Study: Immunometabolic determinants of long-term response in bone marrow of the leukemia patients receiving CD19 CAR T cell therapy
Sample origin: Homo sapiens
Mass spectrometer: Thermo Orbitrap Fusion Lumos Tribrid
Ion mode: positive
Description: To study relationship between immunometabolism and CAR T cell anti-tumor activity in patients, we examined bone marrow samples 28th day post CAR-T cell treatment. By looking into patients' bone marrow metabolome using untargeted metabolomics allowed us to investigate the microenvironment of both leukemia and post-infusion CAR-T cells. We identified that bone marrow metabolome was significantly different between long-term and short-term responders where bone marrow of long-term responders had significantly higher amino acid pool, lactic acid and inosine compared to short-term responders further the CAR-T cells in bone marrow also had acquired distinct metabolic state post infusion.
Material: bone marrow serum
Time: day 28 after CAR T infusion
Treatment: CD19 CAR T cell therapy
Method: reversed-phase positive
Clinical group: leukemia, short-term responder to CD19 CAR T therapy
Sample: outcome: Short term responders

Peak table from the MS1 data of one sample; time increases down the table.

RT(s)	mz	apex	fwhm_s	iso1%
590	553.7255	1.6e6	7	-
590	966.6935	1.6e6	7	-
590	483.8506	1.6e6	6	56
591	492.3639	5.0e6	7	60
591	733.5538	2.4e6	11	-
591	539.3845	1.4e6	5	-
591	537.3668	1.1e6	9	-
591	223.9886	7.7e5	93	-
591	669.2831	6.9e5	3	-
591	470.3506	3.6e6	7	47
591	280.1092	2.7e6	2	-
591	279.6098	2.4e6	2	-
591	361.2738	1.7e6	2	-
591	124.0868	1.6e6	6	-
591	267.1721	1.2e6	2	-
591	706.9749	9.5e5	5	65
591	695.9846	9.0e5	5	61
591	484.2821	8.4e5	2	-
591	822.0726	6.2e5	6	-
592	512.3346	4.9e6	3	26
592	235.1695	3.3e6	3	-
592	239.1644	2.2e6	3	-
592	799.5581	1.1e6	8	87
592	589.9022	9.6e5	7	-
592	554.0595	8.2e5	7	-
592	407.7493	6.2e5	4	-
592	682.4844	4.7e6	9	80
592	116.9619	4.6e6	6	-
592	204.1383	4.5e6	3	-
592	922.6668	2.1e6	8	63
592	461.8376	1.4e6	6	64
592	557.3990	1.2e6	6	-
592	283.0788	1.0e6	3	-
592	673.9709	9.4e5	5	58
592	249.1850	9.3e5	2	-
592	684.9623	7.9e5	6	-
592	617.4326	7.1e5	6	-
592	737.5020	6.7e5	4	-
593	337.2739	4.1e6	3	18
593	508.3761	3.7e6	15	33
593	267.6100	3.7e6	3	-
593	268.1092	3.5e6	3	38
593	500.2750	2.0e6	3	-
593	460.2830	1.8e6	3	-
593	578.9108	1.6e6	8	67
593	535.2115	1.5e6	2	-
593	821.5692	8.7e5	6	-
593	313.2357	8.2e5	5	-
593	534.2126	1.3e6	3	-
593	395.2771	1.1e6	3	-
594	556.8977	2.0e6	7	-
594	777.5440	1.5e6	7	-
594	542.4264	1.1e6	6	-
594	602.7580	8.7e5	6	80
594	662.9491	8.6e5	4	69
594	872.6042	7.0e5	7	-
595	178.2875	3.1e6	4	-
595	539.0500	1.2e6	7	-
595	439.8243	6.2e5	6	83
595	660.4713	5.1e6	7	75
595	878.6406	3.2e6	7	52
595	113.0166	2.1e6	26	-
595	651.9579	8.0e5	8	87
596	587.7478	1.1e6	7	75
596	617.0984	9.2e5	13	-
596	524.7088	8.8e5	5	-
596	448.8390	8.6e5	7	-
596	421.2501	6.6e5	6	-
596	688.5206	3.0e6	6	38
596	123.0804	2.8e6	7	-
596	755.5320	2.7e6	7	89
596	535.3860	1.0e6	7	-
596	545.8757	9.1e5	6	46
596	1068.7609	6.6e5	9	-
597	778.0463	1.6e6	7	-
597	567.8886	1.0e6	7	-
597	112.5195	9.8e5	15	-
597	573.7414	6.4e5	5	-
598	115.9640	3.8e6	9	-
598	448.3376	1.8e6	8	-
598	573.0723	1.1e6	6	-
598	101.0116	8.8e5	19	-
598	640.9357	8.3e5	6	85
598	733.5182	3.5e6	7	81
598	156.9906	2.6e6	82	-
598	416.2645	2.2e6	3	-
598	835.6138	1.9e6	8	33
598	534.8848	1.3e6	8	-
598	444.2959	8.2e5	5	-
598	174.9568	7.2e5	46	-
598	214.2164	6.7e5	2	-
598	725.0041	6.4e5	6	-
599	629.9449	1.4e6	6	48
599	512.8712	1.4e6	6	58
599	163.0753	9.7e5	6	-
599	112.5195	9.2e5	3	-
599	399.2376	8.5e5	4	-
599	636.4461	8.0e5	4	101
599	753.5249	7.1e5	16	-
599	132.5312	6.7e5	15	-
599	850.5900	6.6e5	6	71
599	275.6255	2.3e6	5	-
599	573.4067	1.2e6	6	-
599	1024.7352	8.5e5	7	59
599	666.9068	6.7e5	8	87
600	834.6110	4.9e6	7	-
600	123.0804	3.8e6	24	-
600	144.9821	3.0e6	15	-
600	357.3000	2.4e6	2	-
600	276.1248	1.7e6	6	-
600	516.3064	1.6e6	6	24
600	339.2891	1.4e6	2	-
600	397.2927	1.3e6	2	-
600	618.9231	7.6e5	9	70
600	829.5543	6.7e5	9	-
600	711.5051	4.3e6	7	69
600	644.4944	2.1e6	6	45
600	174.1278	1.7e6	3	-
600	558.3974	1.3e6	9	-
600	523.8623	8.4e5	6	-
600	551.2426	7.3e5	7	-
600	768.5530	6.6e5	19	-
601	595.9360	6.9e5	5	-
601	144.9568	3.7e6	15	-
601	499.8733	2.0e6	7	43
601	607.9319	1.2e6	7	60
601	490.8582	1.0e6	6	-
601	276.6245	9.2e5	7	-
602	585.9183	1.7e6	3	53
602	980.7087	1.4e6	6	49
602	543.7219	1.1e6	8	92
602	558.7314	8.4e5	7	71
602	529.0464	7.5e5	7	-
603	484.2542	5.4e6	3	30
603	512.2854	2.2e6	3	-
603	395.2063	2.0e6	3	-
603	489.2098	1.3e6	2	-
603	158.9860	1.2e6	55	-
603	691.9692	8.7e5	8	58
603	379.2435	8.0e5	13	-
603	501.8494	7.7e5	6	-
603	590.3220	7.1e5	2	-
603	689.4921	4.1e6	7	68
603	499.3717	3.6e6	7	24
603	790.5878	3.3e6	6	47
603	101.5087	2.1e6	31	-
603	117.9595	1.6e6	60	-
603	112.5195	1.3e6	4	-
603	807.0664	8.3e5	8	-
603	312.6336	8.1e5	3	-
603	776.2324	7.4e5	22	-
603	209.0130	6.9e5	57	-
604	115.9640	3.9e6	5	-
604	399.2507	3.2e6	3	-
604	396.3320	2.4e6	2	-
604	885.4936	1.9e6	25	-
604	141.9935	1.5e6	26	-
604	454.2930	1.4e6	3	-
604	247.2269	1.4e6	3	-
604	379.3054	9.8e5	3	-
604	572.4187	5.0e6	7	60
604	704.5780	4.1e6	91	-
604	151.0965	2.0e6	3	-
604	194.6033	1.4e6	3	-
604	578.0785	1.2e6	5	-
604	195.1020	8.8e5	3	-
604	596.9095	8.4e5	7	-
604	680.9785	8.0e5	4	-
604	592.4197	7.8e5	9	98
605	355.2843	3.3e6	3	20
605	395.2770	1.7e6	2	-
605	936.6822	1.5e6	7	54
605	785.0530	1.1e6	7	-
605	418.7484	8.4e5	8	-
605	600.4683	8.2e5	7	-
605	491.3596	7.2e5	8	-
605	494.7129	7.2e5	8	-
605	823.5327	6.4e5	5	-
605	477.3585	2.2e6	6	60
605	362.1572	1.2e6	3	37
605	777.2337	8.1e5	13	-
605	575.2558	7.5e5	8	-
605	401.7642	6.9e5	14	-
606	667.4792	4.4e6	7	70
606	762.5390	2.2e6	7	74
606	380.1679	1.7e6	3	-
606	350.1572	1.2e6	3	-
606	563.9056	9.8e5	7	105
606	429.3727	9.7e5	16	-
606	468.8454	8.4e5	7	-
606	574.8959	7.5e5	5	-
606	253.1046	7.4e5	6	-
606	669.9568	6.9e5	5	-
607	269.2477	1.0e6	3	-
607	178.2899	3.9e6	6	-
607	636.9534	7.6e5	6	-
607	810.5291	6.7e5	21	-
607	555.3925	6.5e5	5	-
608	645.4660	4.0e6	8	70
608	279.1590	1.7e6	4	-
608	102.5085	7.5e5	25	-
608	455.3454	7.0e5	6	-
608	550.4058	3.5e6	8	57
608	601.2582	2.7e6	4	39
608	149.0233	2.3e6	4	-
608	740.5260	2.3e6	9	94
608	746.5626	2.1e6	6	41
608	572.7999	1.6e6	2	64
608	577.7439	8.2e5	9	-
608	563.4032	7.5e5	8	-
609	566.3215	4.7e6	4	37
609	892.6559	2.1e6	7	54
609	691.9147	1.8e6	4	73
609	763.5412	1.3e6	8	-
609	600.2592	1.1e6	4	-
609	691.4140	1.1e6	6	-
609	101.0115	1.1e6	9	-
609	1087.6722	1.0e6	2	-
609	299.6335	8.8e5	3	-
609	626.7762	7.3e5	4	-
609	1325.9005	6.3e5	2	-
609	526.3293	9.2e5	5	-
609	742.5378	8.1e5	27	-
609	637.4541	7.4e5	4	-
609	352.5945	7.2e5	3	-
609	572.3003	6.9e5	3	-
609	703.9153	6.6e5	4	135
610	541.8924	1.0e6	7	57
610	352.0950	7.2e5	3	-
610	641.1179	6.6e5	7	-
610	115.9640	3.9e6	6	-
610	478.3292	3.2e6	64	30
610	741.5291	1.0e6	8	-
610	401.2640	9.8e5	45	-
611	350.3265	3.6e6	5	28
611	646.4689	1.0e6	7	-
611	284.9110	9.1e5	58	-
611	752.5211	8.9e5	34	-
611	408.2478	8.5e5	16	-
611	813.5727	8.5e5	6	-
611	614.9401	8.4e5	4	-
611	361.1673	7.8e5	38	-
611	548.3935	6.8e5	8	128
612	327.2507	4.4e6	5	17
612	623.4528	3.9e6	7	79
612	528.3924	3.1e6	7	67
612	718.5127	2.5e6	7	86
612	124.0869	1.8e6	18	-
612	178.2887	3.9e6	4	-
612	366.3213	1.9e6	6	23
612	313.2740	1.8e6	3	-
612	276.6226	1.7e6	3	38
612	112.5195	1.4e6	8	-
612	276.1234	1.2e6	3	-
612	811.0296	1.1e6	15	-
612	436.2826	9.8e5	2	-
612	261.2424	8.6e5	4	-
612	702.5350	7.8e5	6	-
612	511.2114	7.4e5	2	-
612	1038.7505	6.9e5	7	-
613	355.2843	3.5e6	2	-
613	480.3085	3.4e6	3	23
613	420.2482	2.6e6	15	50
613	101.5087	2.1e6	7	-
613	395.2772	2.0e6	3	-
613	519.8794	1.0e6	7	-
613	339.2892	8.9e5	4	-
613	861.4926	8.6e5	7	53
613	407.7485	7.8e5	6	-
613	625.9300	7.4e5	5	-
613	419.7486	1.7e6	8	-
613	800.0335	7.2e5	15	-
613	217.1047	7.2e5	13	-
613	404.2645	6.5e5	14	-
614	848.6300	1.6e6	7	65
614	112.5194	1.2e6	2	-
614	791.5600	1.1e6	4	106
614	798.5264	6.8e5	17	-
614	113.0166	2.1e6	12	-
614	117.9595	1.7e6	21	-
615	601.4399	2.9e6	8	87
615	696.5002	2.5e6	8	93
615	506.3794	1.8e6	7	59
615	799.0293	1.2e6	18	-
615	793.5933	9.5e5	30	-
615	332.2069	6.6e5	10	-
615	178.2861	2.3e6	3	-
615	340.0952	1.2e6	7	-
615	689.5590	8.8e5	55	-
615	341.0944	6.9e5	7	-
615	380.2424	6.5e5	25	-
616	667.4126	1.5e6	7	-
616	1062.6573	6.6e5	3	-
616	953.0854	6.3e5	3	-
617	355.2844	3.8e6	2	-
617	939.5803	2.8e6	4	98
617	679.4146	2.7e6	6	-
617	502.3298	2.6e6	5	-
617	184.0734	2.6e6	16	-
617	674.4869	2.3e6	7	39
617	576.7594	2.2e6	3	-
617	667.9147	2.0e6	6	90
617	731.5417	1.7e6	42	-
617	287.6335	1.7e6	5	52
617	577.7587	1.4e6	5	-
617	395.2773	1.3e6	2	-
617	807.9662	1.2e6	4	-
617	240.0997	9.5e5	8	-
617	130.0842	9.3e5	6	-
617	337.2738	9.1e5	6	-
617	529.7912	8.8e5	5	-
617	560.7997	8.7e5	3	-
617	823.5335	7.2e5	8	-
617	130.0870	6.7e5	6	-
617	394.3526	6.5e5	8	-
617	679.9148	4.3e6	6	80
617	832.5840	3.3e6	61	64
617	1301.9000	3.0e6	4	73
617	579.4268	3.0e6	6	57
617	808.4660	2.7e6	4	121
617	349.2949	2.0e6	4	-
617	340.5944	1.7e6	5	-
617	1044.7057	1.7e6	8	-
617	835.6025	1.6e6	29	-
617	1277.9009	1.5e6	5	72
617	811.5984	1.4e6	51	-
617	622.2652	1.4e6	6	33
617	939.0796	1.1e6	3	-
617	770.5687	1.0e6	48	-
617	1068.1323	1.0e6	3	107
617	1199.2454	9.4e5	3	-
617	328.2541	9.0e5	2	-
617	504.3073	8.6e5	3	-
617	927.5796	8.4e5	3	143
617	951.5805	8.3e5	3	106
617	745.5565	8.0e5	18	-
617	640.4163	7.2e5	4	-
617	1325.8974	7.1e5	5	-
617	994.7238	6.3e5	6	-
617	339.5960	6.3e5	6	-
618	144.9821	4.6e6	15	-
618	691.9142	1.8e6	5	73
618	804.6022	1.6e6	3	-
618	747.5334	1.4e6	8	-
618	108.5175	1.4e6	36	-
618	705.5822	1.1e6	12	-
618	261.2425	1.1e6	2	-
618	483.2485	9.7e5	6	-
618	950.6982	8.7e5	6	-
618	567.7399	8.7e5	4	-
618	101.0098	8.6e5	14	-
618	371.2770	7.5e5	3	-
618	558.2954	7.4e5	8	-
618	1059.1979	6.8e5	5	-
618	1327.9122	6.5e5	3	-
618	570.9137	6.5e5	5	-
618	730.5381	3.3e6	65	-
618	769.5487	1.8e6	7	83
618	124.0869	1.8e6	7	-
618	503.3333	1.0e6	6	-
618	343.2856	7.4e5	25	-
618	796.5841	6.7e5	19	-
618	613.2351	6.5e5	5	-
618	338.1654	6.3e5	7	-
619	178.2894	3.4e6	2	-
619	1043.7030	2.9e6	8	-
619	674.9888	1.8e6	9	-
619	112.5195	1.4e6	10	-
619	551.8162	1.2e6	6	-
619	530.3242	3.3e6	3	25
619	652.4737	2.4e6	7	69
619	550.8153	2.0e6	10	75
619	550.3160	1.5e6	7	-
619	484.3659	1.1e6	6	-
619	820.5834	1.0e6	11	-
619	337.1670	9.1e5	14	-
620	748.0348	1.2e6	9	-
620	101.0113	7.0e5	3	-
621	115.9640	3.4e6	15	-
621	269.1168	2.2e6	3	31
621	355.2454	1.7e6	3	-
621	339.2893	1.7e6	7	27
621	512.5037	1.4e6	2	-
621	537.2268	1.2e6	3	-
621	766.5338	9.1e5	7	-
621	548.9005	6.2e5	6	-
621	227.2007	2.9e6	3	-
621	140.9957	2.2e6	31	-
621	268.6178	1.6e6	3	-
621	792.5899	1.5e6	40	-
621	350.2901	1.4e6	2	-
621	536.2279	1.2e6	2	-
621	722.5056	1.1e6	3	-
621	400.7644	9.6e5	26	-
621	462.2976	7.3e5	3	-
622	255.0839	2.5e6	3	19
622	678.4775	1.5e6	4	-
622	186.9865	1.0e6	26	-
622	120.0255	7.1e5	35	-
622	557.4135	1.6e6	10	67
